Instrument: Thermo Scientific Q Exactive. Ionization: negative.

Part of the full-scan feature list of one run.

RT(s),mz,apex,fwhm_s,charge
1000,141.070,2.4e5,10,-
1000,155.065,5.8e4,3,-
1002,140.963,2.3e5,7,-
1003,155.065,6.9e4,6,-
1006,147.022,5.3e4,3,-
1006,140.963,2.1e5,6,-
1008,156.998,9.2e4,65,-
1009,141.070,2.1e5,9,-
1009,140.964,2.0e5,5,-
1009,188.905,4.7e4,62,-
1011,140.963,2.1e5,2,-
1011,146.909,5.7e4,6,-
1011,141.071,1.8e5,5,-
1013,147.023,5.9e4,14,-
1013,282.957,4.4e4,50,-
1014,155.065,6.2e4,10,-
1019,140.963,1.8e5,5,1
1019,146.908,6.1e4,17,-
1022,141.070,1.7e5,15,1
1024,140.963,1.7e5,6,-
1024,211.882,4.8e4,46,-
1026,155.065,6.7e4,20,-
1030,140.964,1.4e5,6,-
1033,146.909,5.8e4,5,-
1033,172.109,4.8e4,22,-
1034,147.022,5.9e4,10,-
1037,140.963,1.4e5,20,-
1037,154.940,4.2e4,23,-
1040,147.022,5.6e4,8,-
1043,313.931,1.8e5,41,-
1044,146.908,5.3e4,19,-
1044,154.939,4.3e4,19,-
1045,141.071,1.1e5,3,-
1047,155.065,6.6e4,7,-
1050,141.070,1.2e5,5,-
1050,147.022,4.7e4,6,-
1050,155.063,4.1e4,6,-
1051,145.153,9.0e4,4,-
1051,173.176,8.9e4,5,-
1051,145.042,6.4e4,3,-
